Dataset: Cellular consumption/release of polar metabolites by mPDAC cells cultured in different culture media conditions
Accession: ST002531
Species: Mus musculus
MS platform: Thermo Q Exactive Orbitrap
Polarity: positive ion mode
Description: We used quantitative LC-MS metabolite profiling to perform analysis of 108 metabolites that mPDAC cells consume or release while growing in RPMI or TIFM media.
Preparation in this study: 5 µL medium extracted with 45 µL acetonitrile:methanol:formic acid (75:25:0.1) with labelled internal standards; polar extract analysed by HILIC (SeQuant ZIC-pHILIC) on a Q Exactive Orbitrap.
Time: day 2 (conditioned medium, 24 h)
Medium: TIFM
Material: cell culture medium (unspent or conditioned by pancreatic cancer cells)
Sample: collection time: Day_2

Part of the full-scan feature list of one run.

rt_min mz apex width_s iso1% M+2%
5.66 192.144 1.2e5 14 - -
5.66 174.150 5.1e4 13 - -
5.68 302.148 9.6e4 11 - -
5.70 185.093 2.4e5 24 - -
5.70 233.112 1.7e5 12 - -
5.70 156.077 1.4e5 25 - -
5.70 335.008 9.0e4 7 - -
5.70 184.109 7.5e4 11 - -
5.70 311.155 6.8e4 5 - -
5.70 141.066 6.7e4 10 - -
5.70 163.108 6.0e4 12 - -
5.70 209.154 5.6e4 8 - -
5.72 211.130 7.0e5 20 - -
5.72 216.135 2.0e5 7 - -
5.72 139.098 1.5e5 17 - -
5.72 638.007 1.4e5 6 - -
5.72 356.373 1.2e5 31 - -
5.72 341.049 9.5e4 6 - -
5.74 307.142 2.1e5 10 - -
5.76 128.954 2.1e5 13 - -
5.76 168.069 1.3e5 6 - -
5.76 452.396 1.0e5 12 - -
5.78 106.087 2.1e5 82 - -
5.80 164.045 9.3e5 20 - -
5.80 280.105 2.3e5 11 - -
5.80 157.098 2.2e5 35 - -
5.82 160.025 5.4e5 19 - -
5.82 274.142 4.4e5 21 - -
5.82 474.381 3.7e5 21 - -
5.82 137.012 3.3e5 14 - -
5.82 137.114 1.9e5 7 - -
5.84 137.036 6.3e5 13 - -
5.84 143.060 4.0e5 19 - -
5.84 553.824 3.1e5 7 - -
5.84 255.122 1.7e5 8 - -
5.86 753.797 2.5e5 14 - -
5.86 286.125 2.5e5 13 - -
5.86 437.022 1.9e5 18 - -
5.86 149.338 1.9e5 15 - -
5.86 110.034 1.8e5 8 - -
5.86 148.097 1.7e5 23 - -
5.86 257.170 1.7e5 12 - -
5.86 829.378 1.5e5 11 - -
5.86 96.145 1.4e5 11 - -
5.86 90.042 1.4e5 5 - -
5.88 159.494 5.3e5 22 - -
5.88 159.556 3.4e5 14 - -
5.88 189.089 3.4e5 17 - -
5.88 160.062 3.0e5 17 - -
5.88 168.088 2.9e5 19 - -
5.88 241.107 2.6e5 19 - -
5.88 98.842 1.8e5 17 - -
5.88 117.451 1.6e5 19 - -
5.88 86.420 1.6e5 11 - -
5.88 78.100 1.6e5 12 - -
5.88 72.699 1.3e5 13 - -
5.90 245.127 4.6e5 20 - -
5.90 311.041 4.4e5 13 - -
5.90 141.060 3.5e5 17 - -
5.90 307.152 3.3e5 26 - -
5.90 184.730 2.6e5 18 - -
5.90 232.649 2.2e5 33 - -
5.90 221.040 2.1e5 23 - -
5.90 173.116 1.9e5 21 - -
5.90 116.008 1.8e5 15 - -
5.90 109.809 1.6e5 11 - -
5.92 300.084 8.5e5 12 - -
5.92 119.036 5.4e5 14 - -
5.92 296.063 2.7e5 17 - -
5.92 94.785 2.5e5 17 - -
5.92 469.814 2.4e5 29 - -
5.92 119.963 2.4e5 22 - -
5.92 146.713 2.1e5 21 - -
5.92 287.221 2.1e5 12 - -
5.92 144.157 2.0e5 18 - -
5.92 121.900 1.9e5 24 - -
5.92 312.402 1.9e5 32 - -
5.92 229.200 1.8e5 17 - -
5.92 205.905 1.7e5 15 - -
5.92 395.815 1.7e5 28 - -
5.92 125.921 1.6e5 12 - -
5.92 82.647 1.5e5 20 - -
5.92 115.018 1.4e5 10 - -
5.92 102.385 1.4e5 12 - -
5.94 253.124 7.2e5 19 - -
5.94 137.089 7.1e5 12 - -
5.94 274.082 5.8e5 10 - -
5.94 181.010 5.4e5 17 - -
5.94 365.141 4.7e5 13 - -
5.94 229.102 3.8e5 20 - -
5.94 92.482 2.7e5 13 - -
5.94 159.436 2.7e5 24 - -
5.94 586.854 2.6e5 20 - -
5.94 211.764 2.4e5 25 - -
5.94 79.115 2.1e5 14 - -
5.94 271.363 2.0e5 14 - -
5.94 237.908 2.0e5 28 - -
5.94 113.241 2.0e5 14 - -
5.94 104.427 1.9e5 18 - -
5.94 115.618 1.8e5 33 - -
5.94 102.889 1.7e5 21 - -
5.94 75.486 1.6e5 22 - -
5.94 91.725 1.5e5 14 - -
5.96 137.056 9.9e5 15 - -
5.96 137.034 8.6e5 15 - -
5.96 139.053 7.7e5 17 - -
5.96 137.023 5.9e5 18 - -
5.96 159.089 5.3e5 12 - -
5.96 424.002 4.7e5 17 - -
5.96 188.444 3.5e5 11 - -
5.96 159.439 3.3e5 19 - -
5.96 137.015 3.2e5 19 - -
5.96 183.090 2.3e5 18 - -
5.96 384.583 2.1e5 32 - -
5.96 198.099 2.0e5 20 - -
5.96 99.431 1.8e5 21 - -
5.96 81.207 1.3e5 18 - -
5.98 137.067 5.1e5 21 - -
5.98 159.553 2.7e5 15 - -
5.98 753.772 2.4e5 11 - -
5.98 264.963 2.1e5 18 - -
5.98 90.092 1.8e5 34 - -
5.98 230.140 1.6e5 7 - -
5.98 74.241 1.5e5 28 - -
6.00 99.056 5.4e5 41 - -
6.00 250.129 2.9e5 19 - -
6.00 98.002 2.0e5 7 - -
6.00 85.223 1.5e5 24 - -
6.02 137.065 5.6e5 21 - -
6.02 195.135 4.0e5 18 - -
6.02 345.131 3.8e5 18 - -
6.02 110.035 2.0e5 6 - -
6.02 74.245 1.1e5 12 - -
6.04 137.025 8.4e5 7 - -
6.04 137.070 7.9e5 13 - -
6.04 123.056 7.7e5 6 - -
6.04 137.029 7.5e5 20 - -
6.04 268.155 4.1e5 12 - -
6.04 218.123 2.8e5 7 - -
6.04 245.196 2.0e5 25 - -
6.04 506.434 1.6e5 7 - -
6.06 142.273 4.0e5 6 - -
6.06 355.165 2.5e5 14 - -
6.06 85.235 1.3e5 20 - -
6.06 100.112 1.1e5 8 - -
6.07 119.036 2.3e5 12 - -
6.07 85.216 1.1e5 16 - -
6.09 269.138 7.2e5 14 - -
6.09 127.422 3.9e5 5 - -
6.09 127.087 2.8e5 29 - -
6.09 350.413 2.1e5 7 - -
6.09 155.107 1.5e5 9 - -
6.09 72.399 1.4e5 20 - -
6.11 132.094 9.9e5 9 - -
6.11 132.112 5.6e5 14 - -
6.11 223.157 2.5e5 27 - -
6.11 214.100 2.0e5 13 - -
6.13 192.066 4.1e5 16 - -
6.13 371.238 4.0e5 14 - -
6.13 176.066 3.6e5 13 - -
6.13 195.123 2.7e5 15 - -
6.13 335.028 2.6e5 9 - -
6.13 193.134 2.2e5 22 - -
6.13 121.251 1.7e5 17 - -
6.13 541.366 1.6e5 13 - -
6.13 96.145 1.1e5 8 - -
6.13 72.699 1.1e5 12 - -
6.13 111.505 1.1e5 12 - -
6.15 201.160 5.1e5 20 - -
6.15 668.288 2.6e5 13 - -
6.15 157.098 2.4e5 26 - -
6.15 152.074 2.3e5 14 - -
6.15 224.275 2.1e5 7 - -
6.15 586.862 1.7e5 14 - -
6.15 73.029 9.8e4 7 - -
6.17 172.117 6.3e5 38 - -
6.17 469.437 4.7e5 16 - -
6.17 280.166 2.6e5 9 - -
6.17 75.032 2.6e5 13 - -
6.17 424.006 2.4e5 11 - -
6.17 188.454 1.8e5 8 - -
6.17 74.226 1.3e5 31 - -
6.17 98.841 1.3e5 6 - -
6.17 81.207 8.4e4 6 - -
6.19 132.121 8.0e5 8 - -
6.19 132.083 6.7e5 9 - -
6.19 132.086 5.8e5 13 - -
6.19 152.048 4.5e5 22 - -
6.19 202.100 4.4e5 11 - -
6.19 114.055 3.4e5 27 - -
6.19 234.078 3.4e5 29 - -
6.19 400.245 2.6e5 69 - -
6.19 168.139 2.1e5 25 - -
6.19 160.097 2.1e5 16 - -
6.19 679.293 2.0e5 8 - -
6.19 865.294 1.6e5 6 - -
6.21 313.177 2.4e5 19 - -
6.21 226.180 2.0e5 11 - -
6.21 261.100 1.2e5 8 - -
6.23 150.113 1.9e5 15 - -
